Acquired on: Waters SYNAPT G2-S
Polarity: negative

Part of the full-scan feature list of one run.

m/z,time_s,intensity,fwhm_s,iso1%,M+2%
538.248,518,1.9e3,6,-,-
725.349,519,5.0e3,8,38,-
385.171,519,2.4e3,126,-,-
612.328,520,2.4e3,54,-,-
357.140,520,2.3e3,39,-,-
902.510,520,1.9e3,109,-,-
374.244,521,2.4e4,3,-,-
452.277,521,2.0e4,13,23,5
277.144,521,5.7e3,6,18,-
383.210,521,4.7e3,5,-,-
439.245,521,3.1e3,11,24,-
277.184,521,2.5e3,56,-,-
233.154,521,2.3e3,6,-,-
321.210,522,2.0e4,5,15,-
387.285,522,7.1e3,4,-,-
669.323,523,1.2e4,7,32,-
588.329,523,4.5e3,33,-,-
469.256,524,1.3e5,5,19,3
251.129,524,1.7e4,4,-,-
537.243,524,7.8e3,11,-,-
832.503,524,3.4e3,151,-,-
241.217,524,2.7e3,11,-,-
569.181,524,2.2e3,10,-,-
178.067,524,1.8e3,31,-,-
555.271,525,3.5e3,11,35,-
498.261,526,1.6e4,11,-,-
830.492,526,1.2e4,131,-,-
621.302,526,1.1e4,11,31,9
571.287,526,8.4e3,16,34,16
199.090,526,2.9e3,64,-,-
309.173,527,4.3e4,6,13,-
528.272,527,4.0e3,12,-,-
504.308,527,2.0e3,38,-,-
657.323,527,1.8e3,16,40,-
507.271,529,2.5e4,5,25,-
542.287,529,8.1e3,11,32,-
564.329,529,4.2e3,27,33,-
566.287,529,4.1e3,10,40,-
552.266,529,3.2e3,15,-,-
531.272,529,2.7e3,11,36,-
816.557,529,2.2e3,13,-,-
377.161,529,2.1e3,5,-,-
575.258,529,1.8e3,7,-,-
517.256,530,3.0e3,13,-,-
499.246,530,2.9e3,10,-,-
899.487,530,1.8e3,10,-,-
834.523,531,6.8e3,129,-,-
695.339,532,3.8e3,11,38,-
319.231,532,2.7e3,124,-,-
279.163,533,2.4e4,6,14,6
511.267,533,3.4e3,18,-,-
926.572,533,2.9e3,41,-,-
495.272,534,6.2e3,12,33,-
816.573,534,2.2e3,34,-,-
597.303,535,9.8e3,13,31,-
353.200,536,3.8e4,5,17,4
568.265,536,2.0e4,17,26,-
275.168,536,1.8e4,13,14,5
785.241,536,2.8e3,7,37,-
645.324,537,3.4e5,6,25,5
713.311,537,1.6e4,10,32,7
520.266,537,6.7e3,5,25,-
745.248,537,4.7e3,5,43,-
542.308,537,4.4e3,5,-,-
781.297,537,1.9e3,14,-,-
311.168,538,3.2e4,12,18,5
544.266,538,1.6e4,7,30,-
566.249,538,3.9e3,7,34,-
725.349,538,3.8e3,10,-,-
291.199,538,2.5e3,91,-,-
498.262,540,1.8e4,7,28,-
453.261,540,2.1e3,12,-,-
397.226,541,2.4e4,5,19,-
524.301,542,2.5e3,8,-,-
662.330,542,2.0e3,14,40,-
551.259,543,3.9e4,5,24,6
255.233,543,2.5e4,5,16,-
623.188,543,7.8e3,5,-,-
989.531,543,7.0e3,4,-,-
687.234,543,2.4e3,6,-,-
483.272,544,1.2e6,5,20,3
583.196,544,1.8e4,5,31,-
441.252,544,1.3e4,4,23,-
481.256,544,5.9e3,5,23,-
619.246,544,5.1e3,5,30,-
671.339,545,1.5e4,13,35,-
192.082,545,3.6e3,124,-,-
659.339,546,1.4e4,16,30,9
854.588,546,6.1e3,118,-,-
778.557,546,4.6e3,177,-,-
669.324,546,3.7e3,11,37,-
455.186,546,2.8e3,8,-,-
811.530,546,2.2e3,60,-,-
424.246,546,1.8e3,3,-,-
323.189,547,7.2e3,6,-,-
831.496,547,6.1e3,157,-,-
570.279,547,3.2e3,18,-,-
311.222,547,2.4e3,7,-,-
491.277,547,2.3e3,8,-,-
335.189,547,2.0e3,6,-,-
775.543,547,1.9e3,42,-,-
529.310,548,5.0e3,17,-,-
421.226,549,3.2e5,5,17,6
489.213,549,8.4e3,5,-,-
874.557,549,4.0e3,88,-,-
855.591,549,3.4e3,108,-,-
865.442,549,3.4e3,6,-,-
592.264,551,7.7e3,11,38,-
810.527,551,4.0e3,73,-,-
878.587,551,2.2e3,69,-,-
664.194,551,1.8e3,10,64,-
524.277,552,8.9e4,10,42,-
624.200,552,5.8e3,14,-,-
660.253,552,1.8e3,9,-,-
293.179,553,1.2e5,5,13,3
509.287,553,8.3e4,7,22,-
507.272,553,6.3e3,7,31,-
577.274,553,4.3e3,7,34,-
361.166,553,2.9e3,6,-,-
609.212,553,2.0e3,8,38,-
546.281,554,4.1e3,9,-,-
804.573,555,5.3e4,177,42,11
802.557,555,1.1e4,108,46,-
367.215,555,5.0e3,5,-,-
666.368,555,4.0e3,6,-,-
852.568,555,2.9e3,111,-,-
695.338,555,2.5e3,15,40,-
876.570,555,2.4e3,102,-,-
748.525,556,8.7e3,183,-,-
520.303,556,3.2e3,8,-,-
827.415,556,2.4e3,15,59,-
779.561,556,2.1e3,117,-,-
480.308,557,1.2e4,18,28,-
330.950,557,4.2e3,4,-,-
843.411,558,3.8e3,12,43,-
715.365,558,2.7e3,20,40,-
99.926,558,2.4e3,102,-,-
794.564,558,2.4e3,78,44,-
878.508,558,1.8e3,96,-,-
500.277,559,2.0e5,7,23,-
539.298,559,3.1e4,15,26,5
325.184,559,2.8e4,10,19,4
116.928,559,2.0e4,123,-,-
568.264,559,1.5e4,8,31,11
600.202,559,1.3e4,7,41,-
303.233,559,1.2e4,8,21,-
640.194,559,3.9e3,8,-,-
411.241,559,3.0e3,5,-,-
637.259,559,1.8e3,5,-,-
450.261,560,6.3e3,10,20,-
467.277,560,5.6e3,24,28,-
876.502,560,4.8e3,103,-,-
825.401,560,4.6e3,13,46,22
722.510,562,1.2e4,174,-,-
433.235,562,2.3e3,8,-,-
457.235,562,2.2e3,10,-,-
875.560,562,2.1e3,93,-,-
511.266,563,8.7e3,6,27,-
497.287,564,5.0e4,5,23,5
588.329,564,4.6e3,15,37,-
647.295,564,1.8e3,61,-,-
565.275,564,1.8e3,6,-,-
592.264,565,1.2e4,7,30,-
771.391,565,4.4e3,13,49,-
660.254,565,2.5e3,5,43,-
664.195,565,2.5e3,11,60,-
524.277,566,1.8e5,7,24,14
599.319,566,4.0e4,16,29,8
624.202,566,1.2e4,11,40,-
544.264,566,9.3e3,7,26,-
327.232,566,7.0e3,14,24,-
622.207,566,4.1e3,6,41,-
469.291,566,1.8e3,5,-,-
552.307,566,1.7e3,18,-,-
522.283,567,9.7e4,5,23,-
337.205,567,1.7e4,5,17,-
673.355,567,1.5e4,16,-,-
435.251,567,7.1e3,6,21,-
309.207,567,3.7e3,4,-,-
612.253,567,2.1e3,11,34,-
612.328,567,1.9e3,16,-,-
367.357,568,4.2e3,91,-,-
594.278,568,2.3e3,11,37,-
329.248,568,2.0e3,8,-,-
478.292,569,2.7e4,19,-,-
423.287,569,2.0e3,63,-,-
500.277,570,3.6e5,10,22,4
600.202,570,2.9e4,11,35,10
568.264,570,2.2e4,11,27,-
303.233,570,2.0e4,11,21,-
640.195,570,5.6e3,12,38,13
636.252,570,3.1e3,12,-,-
1023.541,570,3.1e3,6,62,39
680.385,571,3.6e3,5,-,-
1047.541,571,1.9e3,8,53,-
307.195,573,1.4e4,8,17,-
479.296,573,6.4e3,20,-,-
572.298,573,2.8e3,5,-,-
848.540,573,2.4e3,111,-,-
381.231,574,9.9e3,5,23,-
553.313,575,4.8e4,15,26,5
713.350,575,7.0e3,11,41,-
685.354,575,5.7e3,11,39,-
809.402,575,3.5e3,20,37,-
739.365,575,3.5e3,16,39,-
305.215,575,3.2e3,90,-,-
495.306,575,2.0e3,9,-,-
798.528,575,1.8e3,77,-,-
753.381,576,4.8e4,11,34,9
769.375,576,6.3e3,12,42,-
674.358,576,5.1e3,17,-,-
877.505,576,3.3e3,113,-,-
653.238,576,1.8e3,19,-,-
476.277,577,5.8e4,9,22,-
576.202,577,6.4e3,9,39,-
493.292,577,5.9e3,11,30,-
279.232,577,4.5e3,10,-,-
425.256,578,5.5e3,5,-,-
117.929,578,2.3e3,117,-,-
701.350,579,5.9e3,13,38,10
526.293,580,4.2e4,10,28,-
339.199,580,1.0e4,9,19,-
626.217,580,4.3e3,12,39,-
594.280,580,3.3e3,11,47,-
329.248,580,2.7e3,11,-,-
683.339,581,1.5e4,11,35,-
723.513,581,5.8e3,176,-,-
898.481,581,3.1e3,143,54,-
469.283,581,3.0e3,5,-,-
303.200,582,6.4e3,17,20,-
216.854,584,3.8e3,77,-,-
823.430,584,2.5e3,14,-,-
807.391,585,1.4e4,15,39,-
765.342,585,2.3e3,10,31,-
511.303,586,4.4e4,6,22,6
351.220,586,5.1e3,7,22,-
611.228,586,2.2e3,7,-,-
283.264,586,1.8e3,32,-,-
579.291,586,1.8e3,7,-,-
697.355,587,5.7e4,10,30,9
715.365,587,6.3e3,11,40,14
409.235,587,1.7e3,37,-,-
614.330,588,1.2e4,5,28,-
709.355,588,2.4e3,15,45,-
902.422,588,2.2e3,29,-,-
509.295,589,1.5e4,4,-,-
751.365,589,1.4e4,11,40,-
270.207,589,1.1e4,4,14,-
463.289,589,6.9e3,4,26,-
295.228,590,1.8e4,5,17,-
821.407,590,8.2e3,13,43,15
568.333,590,3.9e3,25,-,-
900.500,590,2.5e3,83,-,-
363.215,590,2.0e3,4,-,-
765.380,592,8.5e3,11,39,18
395.246,592,3.2e3,7,-,-
567.329,593,1.3e4,51,-,-
221.155,593,8.6e3,4,-,-
321.210,593,3.1e3,8,-,-
793.411,595,5.5e3,13,42,27
503.296,595,2.5e3,13,-,-
821.501,595,2.0e3,48,-,-
602.217,595,2.0e3,11,49,-
849.451,596,5.1e3,76,51,24
826.556,597,1.4e4,102,-,-
723.370,597,1.2e4,17,43,-
725.384,597,4.4e3,19,44,-
856.506,597,3.7e3,153,-,-
439.272,597,2.0e3,6,-,-
452.277,598,2.1e4,5,25,-
552.202,598,4.4e3,5,-,-
855.500,598,4.2e3,112,-,-
520.265,598,1.9e3,4,-,-
899.489,599,1.9e3,21,-,-
523.311,600,8.4e3,6,-,-
540.329,600,3.0e3,16,37,-
552.307,600,1.8e3,6,-,-
494.360,601,1.0e4,22,-,-
293.212,601,3.5e3,6,-,-
535.311,602,2.4e3,4,-,-
537.321,602,1.9e3,35,-,-
566.345,603,4.6e3,12,-,-
749.385,603,2.7e3,18,-,-
506.323,603,2.2e3,13,43,-
495.363,604,2.5e3,22,-,-
847.429,606,4.2e3,20,-,-
949.523,606,1.7e3,95,-,-
523.311,607,1.0e4,6,-,-
827.561,607,6.3e3,98,-,-
477.306,607,3.5e3,8,-,-
241.217,607,2.2e3,4,-,-
452.278,609,7.5e3,4,22,-
561.326,609,3.2e3,4,-,-
594.285,609,2.6e3,19,-,-
478.293,610,1.2e5,10,20,6
578.218,610,2.3e4,11,36,11
281.248,610,8.9e3,11,19,-
546.280,610,8.2e3,11,25,-
816.569,610,2.9e3,113,26,-
618.211,610,2.0e3,10,42,-
528.308,611,3.4e4,9,26,6
628.233,611,7.4e3,9,42,-
596.295,611,2.6e3,10,-,-
817.569,611,1.8e3,28,-,-
540.329,612,6.9e3,4,30,-
861.439,612,4.3e3,34,-,-
581.344,612,3.4e3,26,-,-
874.471,612,2.5e3,37,-,-
331.264,612,2.0e3,8,27,-
774.543,612,1.9e3,10,-,-
293.212,613,2.6e3,3,-,-
857.513,614,3.3e3,104,-,-
523.311,615,9.8e3,5,-,-
838.430,615,4.9e3,83,-,-
477.306,615,3.7e3,4,-,-
811.552,615,1.8e3,40,-,-
846.434,617,3.4e3,51,81,-
561.326,617,2.8e3,5,-,-
739.401,617,1.9e3,19,57,-
815.550,618,3.1e3,67,-,-
981.515,619,1.9e3,36,70,-
866.461,621,4.5e4,95,57,-
864.437,621,2.4e4,86,30,-
524.298,621,1.1e4,25,28,-
822.435,621,1.1e4,63,58,23
848.450,621,7.8e3,71,-,-
749.571,621,6.6e3,70,-,-
865.499,621,5.8e3,81,42,-
796.530,621,4.4e3,106,-,-
816.554,621,3.1e3,33,-,-
465.303,622,5.2e4,50,25,7
819.498,622,1.1e4,44,-,-
839.433,622,3.0e3,76,-,-
965.519,622,2.1e3,44,-,-
844.466,623,1.9e3,66,37,-
747.563,625,5.6e4,63,41,-
687.542,625,2.7e4,62,41,-
869.471,625,2.9e3,81,-,-
664.345,625,2.5e3,16,39,-
489.276,625,2.4e3,5,-,-
850.458,625,2.3e3,34,-,-
797.534,625,2.3e3,81,-,-
875.473,626,2.1e3,60,-,-
842.462,628,6.9e3,118,65,-
892.476,629,2.4e3,74,-,-
678.360,629,1.8e3,12,45,-
874.462,630,1.9e3,10,-,-
868.467,632,9.5e3,94,-,-
537.327,633,3.2e3,6,-,-
821.509,633,2.2e3,5,-,-
810.553,634,2.2e3,35,-,-
489.258,635,3.7e3,7,31,-
985.471,635,2.0e3,33,55,-
860.436,636,4.7e3,87,-,-
299.259,636,4.3e3,7,-,-
874.467,636,1.7e3,13,-,-
850.462,637,2.5e3,33,-,-
967.535,637,2.1e3,63,-,-
820.491,637,1.9e3,6,48,-
863.433,639,6.2e4,84,-,-
828.572,639,1.8e4,155,47,-
608.319,639,3.3e3,17,-,-
833.514,640,2.9e3,117,-,-
931.513,640,2.2e3,56,-,-
947.509,640,2.1e3,28,-,-
537.327,642,3.1e4,4,28,-
491.321,642,1.0e4,4,-,-
255.232,642,6.7e3,4,-,-
886.451,642,1.7e3,72,-,-
819.513,643,1.3e4,52,-,-
830.584,643,4.3e3,175,-,-
563.343,643,2.4e3,4,-,-
704.376,643,2.3e3,19,39,-
890.451,644,5.0e3,94,40,13
862.430,645,1.2e5,84,-,-
863.556,645,4.2e3,67,41,-
963.504,645,2.2e3,39,-,-
820.513,646,6.3e3,60,-,-
881.515,647,1.8e4,66,-,-
835.530,647,1.3e4,91,-,-
889.448,647,1.2e4,87,-,-
780.517,647,3.0e3,27,-,-
473.282,648,1.7e4,9,27,6
489.276,648,2.6e3,8,37,-
652.385,648,2.2e3,50,-,-
719.471,648,1.8e3,14,-,-
886.550,651,2.2e4,69,-,-
850.557,651,9.0e3,176,-,-
794.511,651,2.4e3,16,-,-
563.342,651,2.0e3,5,-,-
858.519,651,1.8e3,50,-,-
719.537,651,1.8e3,11,-,-
845.425,652,3.5e3,62,-,-
882.519,653,9.3e3,70,43,19
885.547,654,4.7e4,69,-,-
888.446,654,1.9e4,87,-,-
861.547,654,1.7e4,71,58,-
836.536,654,8.3e3,92,-,-
913.577,654,2.9e3,64,-,-
806.530,654,2.4e3,61,-,-
